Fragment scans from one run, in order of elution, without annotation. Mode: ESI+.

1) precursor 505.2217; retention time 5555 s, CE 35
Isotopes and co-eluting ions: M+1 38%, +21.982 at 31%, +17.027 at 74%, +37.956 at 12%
185.0907, 179 / 223.2297, 221 /
245.0689, 385 / 263.0637, 329 /
369.0880, 151 / 383.1216, 590 /
399.0441, 322 / 486.5510, 184 /
487.2520, 1000 / 488.3634, 147

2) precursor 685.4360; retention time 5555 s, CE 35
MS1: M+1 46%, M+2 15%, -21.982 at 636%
527.5939, 181 / 597.1664, 212 /
625.7097, 194 / 640.9998, 204 /
641.6418, 185 / 644.1558, 186 /
652.4980, 171 / 657.9098, 171 /
666.6583, 613 / 667.3171, 1000

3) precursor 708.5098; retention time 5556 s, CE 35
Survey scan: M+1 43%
607.4052, 127 / 608.4307, 128 /
663.3641, 1000 / 664.4476, 899 /
691.6180, 49

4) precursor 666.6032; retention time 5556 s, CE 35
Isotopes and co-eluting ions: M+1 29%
497.5981, 113 / 553.3654, 495 /
554.4632, 609 / 606.4279, 141 /
609.3163, 458 / 610.3830, 1000 /
620.3126, 151 / 647.7158, 180 /
648.5786, 390 / 649.5762, 175

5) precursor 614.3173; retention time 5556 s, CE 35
553.5370, 239 / 555.5408, 209 /
564.7509, 268 / 567.9499, 237 /
570.6413, 213 / 573.0482, 309 /
577.7490, 271 / 595.5056, 1000 /
596.5155, 733 / 597.5534, 431

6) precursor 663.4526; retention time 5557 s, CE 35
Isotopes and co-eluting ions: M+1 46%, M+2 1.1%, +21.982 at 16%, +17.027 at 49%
551.3798, 437 / 552.3544, 252 /
607.3820, 1000 / 608.3806, 488

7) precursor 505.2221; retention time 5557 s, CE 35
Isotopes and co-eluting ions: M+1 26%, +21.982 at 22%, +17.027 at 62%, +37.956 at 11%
223.1627, 166 / 245.1208, 205 /
263.0049, 324 / 369.2896, 164 /
381.1359, 151 / 383.1779, 408 /
399.1519, 320 / 445.2882, 226 /
486.4964, 161 / 487.2907, 1000

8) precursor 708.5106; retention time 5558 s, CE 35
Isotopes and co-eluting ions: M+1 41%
607.3492, 155 / 608.3846, 64 /
663.4221, 1000 / 664.4359, 650

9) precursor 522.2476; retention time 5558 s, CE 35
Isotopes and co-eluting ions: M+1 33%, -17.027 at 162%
385.1989, 69 / 463.4988, 78 /
491.1732, 55 / 503.5897, 315 /
504.5920, 239 / 505.2171, 1000

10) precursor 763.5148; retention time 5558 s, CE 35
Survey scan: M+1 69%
475.5477, 342 / 481.3269, 465 /
515.3804, 331 / 547.5040, 517 /
585.6183, 372 / 603.3510, 645 /
703.2142, 472 / 727.9166, 703 /
744.6040, 760 / 745.5209, 1000

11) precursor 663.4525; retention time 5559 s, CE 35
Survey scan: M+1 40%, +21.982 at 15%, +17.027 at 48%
551.3653, 413 / 552.3644, 185 /
607.4109, 1000 / 608.4758, 404

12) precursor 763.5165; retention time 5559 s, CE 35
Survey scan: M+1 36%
503.8544, 349 / 587.5498, 413 /
667.3380, 395 / 673.6590, 386 /
689.5938, 377 / 703.4518, 275 /
717.0649, 625 / 744.9156, 808 /
745.6701, 1000 / 747.8856, 601

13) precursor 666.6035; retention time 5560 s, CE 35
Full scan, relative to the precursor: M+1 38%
553.3236, 209 / 554.3018, 314 /
606.5417, 53 / 608.1923, 72 /
609.4645, 401 / 610.5284, 1000 /
621.0953, 59 / 631.5021, 54 /
648.3876, 557 / 649.0762, 100

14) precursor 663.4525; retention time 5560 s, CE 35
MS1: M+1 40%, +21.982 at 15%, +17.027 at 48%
496.3608, 43 / 551.5184, 118 /
552.4075, 364 / 553.4814, 206 /
608.2748, 1000 / 609.4622, 461 /
647.4780, 54

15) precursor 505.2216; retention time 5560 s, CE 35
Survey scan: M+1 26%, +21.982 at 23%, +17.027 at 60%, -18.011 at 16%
185.0023, 107 / 223.2020, 150 /
245.0425, 205 / 263.1546, 233 /
383.2859, 435 / 399.1808, 303 /
459.2497, 170 / 469.3887, 153 /
486.5285, 255 / 487.3756, 1000

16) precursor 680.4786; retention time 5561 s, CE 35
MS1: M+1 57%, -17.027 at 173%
537.6835, 147 / 549.4271, 158 /
575.3680, 141 / 606.0807, 163 /
620.1996, 196 / 634.0774, 307 /
636.0267, 279 / 661.4842, 258 /
662.6056, 1000 / 663.4153, 488

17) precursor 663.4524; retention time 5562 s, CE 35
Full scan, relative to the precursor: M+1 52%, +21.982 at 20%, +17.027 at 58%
495.4138, 41 / 551.3419, 375 /
552.4100, 195 / 607.3776, 1000 /
608.4517, 474

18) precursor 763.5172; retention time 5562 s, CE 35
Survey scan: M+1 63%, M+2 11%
351.1042, 270 / 415.3271, 283 /
664.1033, 290 / 703.5701, 391 /
716.8495, 363 / 717.7600, 298 /
720.6270, 366 / 727.2721, 266 /
745.0607, 1000 / 746.1265, 491

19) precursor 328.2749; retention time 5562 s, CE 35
128.9206, 45 / 213.2050, 57 /
214.2016, 49 / 227.1417, 44 /
249.2573, 47 / 250.2699, 78 /
282.2683, 70 / 291.2877, 49 /
309.2563, 354 / 310.2564, 1000

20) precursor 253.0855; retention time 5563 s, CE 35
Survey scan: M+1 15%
123.0679, 97 / 128.9358, 94 /
151.0645, 1000 / 152.1085, 76 /
190.8190, 72 / 195.0327, 96 /
211.1082, 119 / 225.1646, 178 /
235.2163, 356 / 238.2134, 183

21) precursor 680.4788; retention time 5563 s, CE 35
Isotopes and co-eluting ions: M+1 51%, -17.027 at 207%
357.8026, 208 / 574.2379, 169 /
619.3955, 234 / 620.5181, 174 /
645.0237, 186 / 649.4838, 230 /
660.9512, 253 / 661.7413, 465 /
662.5727, 1000 / 663.6465, 238

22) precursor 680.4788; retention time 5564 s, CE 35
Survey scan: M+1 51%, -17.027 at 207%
399.3064, 148 / 515.5061, 151 /
543.6829, 205 / 567.5320, 156 /
569.5665, 150 / 621.6862, 199 /
635.3322, 249 / 645.2713, 171 /
662.8016, 171 / 663.5801, 1000

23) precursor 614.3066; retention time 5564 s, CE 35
302.8490, 148 / 423.4105, 138 /
539.3193, 215 / 549.9323, 134 /
553.3922, 167 / 555.6221, 216 /
564.3032, 154 / 595.5369, 1000 /
596.5197, 439 / 597.5135, 224

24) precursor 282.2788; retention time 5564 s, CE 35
94.9697, 55 / 109.1096, 49 /
135.1216, 76 / 149.1399, 78 /
163.1343, 101 / 177.1183, 56 /
191.1868, 46 / 198.2119, 46 /
247.2956, 900 / 265.2435, 1000

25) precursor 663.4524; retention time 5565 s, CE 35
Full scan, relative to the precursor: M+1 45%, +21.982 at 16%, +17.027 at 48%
496.4747, 48 / 551.4356, 92 /
552.3499, 415 / 553.4254, 266 /
607.4889, 127 / 608.4109, 1000 /
609.4662, 722 / 647.5532, 46

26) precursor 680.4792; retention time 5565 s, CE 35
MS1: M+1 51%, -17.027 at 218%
247.7465, 145 / 507.6833, 204 /
541.3585, 130 / 619.6370, 174 /
620.6193, 350 / 641.6056, 149 /
656.7720, 155 / 661.5977, 473 /
662.5189, 1000 / 663.6439, 368

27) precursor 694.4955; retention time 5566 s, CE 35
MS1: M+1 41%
607.3608, 85 / 663.3801, 1000

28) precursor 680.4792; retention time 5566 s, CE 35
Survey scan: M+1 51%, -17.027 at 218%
367.0298, 148 / 431.2839, 124 /
499.3286, 132 / 593.5815, 245 /
619.6815, 208 / 625.4556, 137 /
635.3109, 159 / 647.5644, 210 /
662.7927, 387 / 663.6097, 1000

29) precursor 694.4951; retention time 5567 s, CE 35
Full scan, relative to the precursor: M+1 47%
607.4681, 72 / 663.3806, 1000

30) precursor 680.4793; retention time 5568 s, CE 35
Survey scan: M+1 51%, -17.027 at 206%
523.2858, 147 / 546.3857, 241 /
567.8349, 142 / 568.8098, 143 /
621.4474, 290 / 645.0674, 137 /
654.2829, 135 / 662.6573, 790 /
663.5928, 1000 / 664.5191, 134

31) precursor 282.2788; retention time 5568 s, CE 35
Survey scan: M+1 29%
109.1191, 48 / 135.0668, 82 /
137.0065, 48 / 149.1439, 90 /
163.2102, 76 / 177.1955, 49 /
191.0925, 67 / 198.2209, 54 /
247.2391, 749 / 265.1744, 1000

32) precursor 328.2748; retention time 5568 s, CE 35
128.9406, 64 / 143.1283, 58 /
213.0846, 63 / 214.1782, 64 /
249.1864, 49 / 250.2438, 50 /
282.3052, 66 / 292.2994, 57 /
309.2228, 524 / 310.2600, 1000

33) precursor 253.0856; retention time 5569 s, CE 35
128.9706, 120 / 151.0478, 1000 /
154.9991, 81 / 167.0885, 102 /
195.1622, 100 / 197.1389, 114 /
217.2325, 70 / 225.1441, 209 /
235.2148, 339 / 238.1506, 154

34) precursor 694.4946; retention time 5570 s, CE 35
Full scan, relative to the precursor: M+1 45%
607.4630, 73 / 663.3986, 1000

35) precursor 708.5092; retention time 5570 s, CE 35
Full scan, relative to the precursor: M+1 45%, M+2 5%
607.5037, 178 / 663.4232, 1000

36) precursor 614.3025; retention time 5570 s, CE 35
282.2882, 263 / 349.2517, 144 /
567.2538, 148 / 567.8994, 368 /
569.4267, 200 / 578.7653, 205 /
581.5862, 155 / 595.3669, 1000 /
596.4768, 753 / 597.4514, 204

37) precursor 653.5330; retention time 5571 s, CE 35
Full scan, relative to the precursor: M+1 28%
387.3433, 43 / 403.3223, 70 /
635.5860, 1000

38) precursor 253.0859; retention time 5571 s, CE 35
128.9817, 108 / 151.0658, 1000 /
195.1180, 112 / 197.0571, 146 /
206.9900, 83 / 211.0758, 96 /
217.1859, 118 / 225.2453, 208 /
235.0455, 597 / 238.0033, 222

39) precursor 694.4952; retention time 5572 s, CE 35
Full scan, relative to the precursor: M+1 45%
607.4855, 48 / 608.4738, 42 /
663.4308, 916 / 664.5095, 1000

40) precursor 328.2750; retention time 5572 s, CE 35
143.0453, 53 / 213.0873, 64 /
214.1621, 43 / 228.1299, 48 /
249.2612, 61 / 250.2899, 60 /
282.2799, 53 / 292.3622, 41 /
309.2475, 480 / 310.2756, 1000

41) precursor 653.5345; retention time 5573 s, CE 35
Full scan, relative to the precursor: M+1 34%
247.1888, 53 / 265.2639, 70 /
387.2580, 60 / 389.4420, 40 /
403.3844, 55 / 593.1708, 42 /
599.5983, 53 / 607.3756, 43 /
634.8727, 145 / 635.6110, 1000

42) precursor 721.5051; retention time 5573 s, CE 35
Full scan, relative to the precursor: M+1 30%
489.4727, 243 / 515.5605, 287 /
519.4417, 667 / 621.5958, 253 /
661.7108, 252 / 662.7065, 285 /
674.8704, 261 / 702.8643, 1000 /
703.7188, 934 / 704.5756, 413

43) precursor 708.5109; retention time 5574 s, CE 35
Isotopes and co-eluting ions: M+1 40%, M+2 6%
607.4434, 175 / 663.3970, 1000

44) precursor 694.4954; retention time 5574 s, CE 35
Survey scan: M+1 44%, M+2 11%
607.3720, 52 / 608.4811, 44 /
663.3940, 1000 / 664.4940, 678

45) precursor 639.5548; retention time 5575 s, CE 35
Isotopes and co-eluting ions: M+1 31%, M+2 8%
219.0837, 113 / 369.3174, 115 /
371.3090, 225 / 387.1842, 360 /
388.7518, 123 / 389.4158, 546 /
406.3987, 127 / 407.0704, 485 /
620.5280, 165 / 621.4543, 1000

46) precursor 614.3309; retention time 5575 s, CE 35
282.2552, 224 / 283.2089, 205 /
509.5403, 221 / 527.9751, 179 /
567.6238, 448 / 568.5621, 314 /
578.6074, 181 / 595.5474, 1000 /
596.3745, 376 / 597.0585, 296

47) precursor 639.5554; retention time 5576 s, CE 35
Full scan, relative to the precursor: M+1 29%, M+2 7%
369.4465, 195 / 371.3929, 364 /
387.0723, 274 / 388.2191, 176 /
389.2926, 1000 / 406.8051, 985 /
603.5494, 162 / 611.6691, 358 /
620.8159, 521 / 621.5591, 959

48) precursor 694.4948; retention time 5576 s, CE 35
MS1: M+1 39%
607.3452, 66 / 663.4062, 1000 /
664.4340, 868

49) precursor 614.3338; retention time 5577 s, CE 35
282.2176, 171 / 367.2977, 192 /
509.4399, 158 / 525.1883, 197 /
567.6191, 757 / 568.6941, 170 /
577.6003, 221 / 595.3602, 782 /
596.3212, 1000 / 597.4957, 222

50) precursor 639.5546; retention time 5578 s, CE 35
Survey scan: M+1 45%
319.3196, 98 / 371.2618, 191 /
387.4501, 289 / 389.1643, 1000 /
406.7751, 426 / 603.6113, 112 /
611.5637, 221 / 620.7318, 270 /
621.5231, 910 / 622.3626, 103

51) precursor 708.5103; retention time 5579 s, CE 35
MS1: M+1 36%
607.3696, 165 / 608.3661, 80 /
663.4186, 1000 / 664.4122, 694

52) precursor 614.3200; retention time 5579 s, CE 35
265.2908, 407 / 282.3289, 526 /
560.8224, 404 / 567.6068, 762 /
572.7283, 508 / 578.0940, 436 /
595.3615, 1000 / 596.0460, 709 /
596.6693, 573 / 597.2902, 665

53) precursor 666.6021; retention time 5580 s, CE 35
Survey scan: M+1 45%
384.1528, 58 / 553.3214, 357 /
554.4272, 613 / 606.3688, 98 /
609.2650, 516 / 610.5367, 1000 /
621.2593, 59 / 631.1096, 66 /
648.3821, 677 / 649.5228, 149

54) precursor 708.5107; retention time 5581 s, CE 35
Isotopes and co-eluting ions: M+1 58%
607.3242, 145 / 608.3447, 127 /
663.4301, 1000 / 664.4370, 659

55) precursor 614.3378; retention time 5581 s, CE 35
282.2567, 510 / 283.1919, 261 /
287.1091, 280 / 309.2075, 258 /
525.6447, 258 / 567.8022, 707 /
570.4464, 282 / 595.5440, 602 /
596.2903, 1000 / 597.3047, 408

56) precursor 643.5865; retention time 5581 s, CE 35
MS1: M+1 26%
335.2035, 158 / 372.1329, 153 /
391.4008, 181 / 581.4949, 227 /
583.2635, 217 / 596.4359, 185 /
599.8693, 144 / 624.7403, 428 /
625.5886, 1000 / 626.7080, 291

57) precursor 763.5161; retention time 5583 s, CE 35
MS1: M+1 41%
519.0002, 97 / 589.6578, 115 /
605.3278, 91 / 618.0576, 84 /
673.8428, 142 / 729.2426, 130 /
736.1763, 90 / 736.8075, 96 /
745.4347, 1000 / 746.5858, 90

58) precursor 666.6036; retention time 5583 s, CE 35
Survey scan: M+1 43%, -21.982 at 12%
494.3321, 67 / 552.2755, 63 /
553.3432, 306 / 554.3982, 365 /
606.3649, 81 / 609.5925, 376 /
610.3423, 1000 / 647.8694, 77 /
648.6157, 316 / 649.6799, 119

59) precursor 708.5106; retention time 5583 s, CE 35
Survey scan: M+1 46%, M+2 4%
607.3532, 135 / 608.3971, 78 /
663.4109, 1000 / 664.4529, 622

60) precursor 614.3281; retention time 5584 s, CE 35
282.2391, 364 / 283.3415, 236 /
344.9174, 234 / 539.4018, 270 /
555.4349, 261 / 567.5520, 250 /
568.2277, 487 / 595.4413, 612 /
596.2514, 1000 / 597.4584, 240

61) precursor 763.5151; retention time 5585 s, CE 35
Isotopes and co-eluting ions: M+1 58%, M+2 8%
397.0705, 196 / 619.4169, 248 /
684.1880, 201 / 702.1065, 182 /
703.5853, 193 / 716.8222, 234 /
717.7013, 233 / 727.1512, 247 /
744.7881, 278 / 745.7064, 1000

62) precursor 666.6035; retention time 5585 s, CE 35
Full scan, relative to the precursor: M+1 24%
552.4080, 64 / 553.3993, 389 /
554.4963, 392 / 606.1719, 73 /
609.3417, 377 / 610.4998, 1000 /
635.8948, 68 / 647.8161, 99 /
648.6152, 383 / 649.5731, 161

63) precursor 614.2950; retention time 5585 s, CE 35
295.2839, 189 / 407.0538, 172 /
553.4686, 188 / 556.1840, 185 /
567.6894, 555 / 569.8365, 258 /
577.3181, 211 / 595.5322, 1000 /
596.4654, 825 / 597.4728, 278

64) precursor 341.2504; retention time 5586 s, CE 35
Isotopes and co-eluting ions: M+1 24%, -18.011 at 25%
121.0984, 50 / 135.0562, 43 /
143.0724, 44 / 158.9937, 52 /
169.0222, 51 / 173.1192, 88 /
247.1471, 77 / 305.3719, 50 /
322.6749, 102 / 323.3687, 1000

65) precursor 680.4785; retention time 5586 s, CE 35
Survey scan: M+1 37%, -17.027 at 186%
493.3151, 117 / 562.1459, 122 /
613.2040, 126 / 617.2310, 179 /
634.0536, 213 / 638.8463, 218 /
652.8839, 115 / 661.6310, 396 /
662.6420, 1000 / 663.4869, 158

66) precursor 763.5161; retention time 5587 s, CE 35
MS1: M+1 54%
509.0546, 277 / 547.5563, 255 /
664.6859, 279 / 684.2537, 241 /
687.3648, 264 / 702.7748, 358 /
726.7253, 635 / 727.5814, 452 /
744.6072, 390 / 745.4560, 1000

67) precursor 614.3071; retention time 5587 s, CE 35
353.2994, 137 / 510.0181, 142 /
551.5308, 134 / 553.9416, 303 /
567.4227, 312 / 568.4482, 266 /
569.3400, 151 / 595.4758, 740 /
596.5477, 1000 / 597.5799, 136

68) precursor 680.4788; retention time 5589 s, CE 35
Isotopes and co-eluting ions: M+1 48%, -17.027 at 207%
427.0698, 336 / 429.2994, 298 /
499.9901, 236 / 535.2145, 280 /
568.5082, 396 / 620.7188, 306 /
649.5157, 321 / 661.5991, 351 /
662.7721, 1000 / 663.7133, 519

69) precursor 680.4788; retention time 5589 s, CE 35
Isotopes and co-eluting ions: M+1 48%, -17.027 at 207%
365.1988, 113 / 451.3484, 146 /
465.3069, 434 / 486.7112, 122 /
577.1960, 110 / 591.4328, 150 /
619.4909, 227 / 625.3857, 117 /
649.4479, 197 / 663.3555, 1000

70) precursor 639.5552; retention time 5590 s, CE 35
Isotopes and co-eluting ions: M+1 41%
371.1769, 216 / 387.3528, 519 /
389.2894, 1000 / 390.2574, 191 /
406.3315, 182 / 406.9957, 549 /
611.7178, 310 / 621.6701, 832 /
622.5668, 418 / 623.4368, 201

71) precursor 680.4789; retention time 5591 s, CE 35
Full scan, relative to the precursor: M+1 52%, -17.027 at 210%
447.9160, 218 / 473.2847, 302 /
485.4185, 283 / 602.8257, 267 /
606.5756, 209 / 635.4724, 210 /
636.5333, 281 / 639.4156, 223 /
661.7842, 1000 / 662.8008, 876

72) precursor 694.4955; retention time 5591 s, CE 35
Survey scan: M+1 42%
607.4432, 80 / 663.4034, 1000

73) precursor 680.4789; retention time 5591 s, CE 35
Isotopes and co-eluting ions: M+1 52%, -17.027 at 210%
295.0993, 141 / 593.5914, 387 /
607.4744, 205 / 621.5808, 142 /
622.7970, 240 / 635.2819, 273 /
637.6276, 380 / 647.6287, 194 /
662.6399, 369 / 663.6511, 1000

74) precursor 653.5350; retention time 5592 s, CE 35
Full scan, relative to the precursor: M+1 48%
593.3438, 69 / 599.5807, 52 /
634.6113, 82 / 635.6608, 1000

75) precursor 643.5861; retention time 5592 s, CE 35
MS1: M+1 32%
329.2718, 180 / 391.3403, 232 /
425.4061, 259 / 459.1950, 171 /
597.4181, 324 / 599.8988, 159 /
607.1359, 189 / 624.5407, 419 /
625.3653, 1000 / 626.2541, 236

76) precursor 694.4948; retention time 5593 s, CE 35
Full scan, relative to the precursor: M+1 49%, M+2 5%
607.4108, 77 / 663.4185, 1000

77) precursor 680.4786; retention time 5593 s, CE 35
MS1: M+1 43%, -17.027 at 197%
453.2971, 163 / 457.3203, 204 /
537.5063, 161 / 615.1077, 181 /
621.4164, 333 / 624.5326, 179 /
625.4742, 241 / 635.1677, 344 /
663.0920, 1000 / 663.7653, 562

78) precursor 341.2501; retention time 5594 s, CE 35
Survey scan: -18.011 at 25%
121.0159, 49 / 135.0707, 60 /
143.0278, 51 / 158.9637, 42 /
172.9465, 86 / 305.2330, 43 /
323.2853, 1000

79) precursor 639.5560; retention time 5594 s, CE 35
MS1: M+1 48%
204.9385, 117 / 371.3624, 271 /
387.4695, 259 / 389.3188, 1000 /
390.3954, 193 / 406.9277, 482 /
595.3859, 134 / 611.5716, 280 /
621.6607, 733 / 622.5995, 514

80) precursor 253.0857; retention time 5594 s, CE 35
122.9760, 86 / 128.9415, 107 /
150.9832, 1000 / 152.0421, 101 /
176.9373, 98 / 211.1733, 117 /
217.0957, 99 / 225.0911, 252 /
235.1303, 589 / 238.1077, 192

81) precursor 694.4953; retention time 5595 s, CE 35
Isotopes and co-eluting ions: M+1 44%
607.3341, 70 / 663.4100, 1000

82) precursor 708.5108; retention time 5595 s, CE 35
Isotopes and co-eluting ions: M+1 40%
607.4479, 185 / 663.3870, 1000

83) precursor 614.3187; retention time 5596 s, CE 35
311.2300, 233 / 509.4371, 217 /
525.4882, 250 / 553.1130, 210 /
555.5390, 371 / 556.6751, 227 /
567.6788, 232 / 595.4649, 965 /
596.3618, 1000 / 597.2833, 429

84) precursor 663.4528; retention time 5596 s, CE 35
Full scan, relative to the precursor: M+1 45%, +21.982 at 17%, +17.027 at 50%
496.3917, 47 / 551.5576, 141 /
552.3796, 410 / 553.3482, 236 /
607.6391, 153 / 608.3974, 1000 /
609.4893, 741 / 646.8472, 60 /
647.7159, 72

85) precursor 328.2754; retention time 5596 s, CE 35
213.0910, 48 / 214.1375, 46 /
249.1999, 56 / 250.2010, 57 /
282.2745, 80 / 309.3870, 475 /
310.2882, 1000

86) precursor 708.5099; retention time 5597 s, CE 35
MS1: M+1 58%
607.4080, 186 / 663.3839, 1000

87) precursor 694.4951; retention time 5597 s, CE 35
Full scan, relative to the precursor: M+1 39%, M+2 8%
607.4812, 60 / 608.4030, 66 /
663.3718, 1000 / 664.4485, 933

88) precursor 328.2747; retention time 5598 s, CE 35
129.0543, 67 / 143.0166, 46 /
213.1455, 58 / 227.1241, 40 /
249.2078, 55 / 250.2642, 66 /
282.2797, 44 / 309.2506, 500 /
310.2916, 1000

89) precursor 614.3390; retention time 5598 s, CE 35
227.1846, 1000 / 483.3596, 255 /
553.5405, 384 / 557.7328, 296 /
567.5405, 468 / 569.0139, 262 /
577.9138, 374 / 595.6461, 620 /
596.5659, 946 / 597.4902, 837

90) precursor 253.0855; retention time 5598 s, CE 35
129.0168, 98 / 151.0134, 1000 /
152.0680, 93 / 169.0689, 75 /
195.1924, 97 / 211.0796, 114 /
217.2295, 92 / 225.1861, 90 /
234.7416, 153 / 238.1534, 155

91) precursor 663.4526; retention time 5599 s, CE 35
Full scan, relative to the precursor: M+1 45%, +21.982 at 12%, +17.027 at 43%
495.3617, 65 / 551.3070, 505 /
607.3619, 1000

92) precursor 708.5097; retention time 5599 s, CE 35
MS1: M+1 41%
607.3558, 161 / 663.3890, 1000

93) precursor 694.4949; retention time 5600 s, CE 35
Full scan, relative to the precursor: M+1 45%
607.3744, 47 / 608.4207, 40 /
663.3962, 1000 / 664.4329, 853

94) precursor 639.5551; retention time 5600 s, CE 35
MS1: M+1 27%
204.8040, 100 / 369.4121, 124 /
387.2875, 323 / 388.8258, 397 /
406.9315, 585 / 579.5137, 78 /
611.5649, 333 / 620.6659, 259 /
621.5674, 1000 / 622.4846, 110

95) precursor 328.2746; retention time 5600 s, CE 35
129.0432, 53 / 143.0366, 53 /
154.9918, 48 / 213.0626, 48 /
214.1149, 51 / 227.1750, 48 /
249.1922, 80 / 292.2365, 54 /
309.2357, 595 / 310.2671, 1000

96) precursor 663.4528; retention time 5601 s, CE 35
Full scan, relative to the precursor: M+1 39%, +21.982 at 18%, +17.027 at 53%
495.2880, 73 / 551.3209, 521 /
607.3296, 1000

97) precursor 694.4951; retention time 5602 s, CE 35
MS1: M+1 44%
607.4396, 81 / 608.3954, 58 /
663.4293, 852 / 664.5154, 1000 /
677.4501, 51

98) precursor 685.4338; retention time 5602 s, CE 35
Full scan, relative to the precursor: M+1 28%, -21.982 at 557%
441.2465, 168 / 624.8515, 389 /
625.8582, 274 / 627.6929, 170 /
634.5928, 219 / 635.2684, 187 /
639.5473, 348 / 651.5418, 228 /
666.7531, 671 / 667.6404, 1000

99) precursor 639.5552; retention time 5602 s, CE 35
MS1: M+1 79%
369.3893, 180 / 371.2576, 181 /
387.2811, 394 / 388.4773, 220 /
389.4127, 929 / 406.4099, 139 /
407.0417, 449 / 611.6352, 197 /
620.7785, 309 / 621.6909, 1000

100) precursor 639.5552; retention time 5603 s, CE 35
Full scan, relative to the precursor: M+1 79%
369.0103, 151 / 371.3543, 345 /
387.2850, 552 / 389.3604, 980 /
390.2298, 319 / 407.2688, 243 /
611.6968, 358 / 612.6107, 226 /
621.6066, 1000 / 622.5648, 766

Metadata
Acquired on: LTQ-FT (Thermo Fisher Scientific)
This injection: a blank or control run
Title: LC-MS analysis of parsley
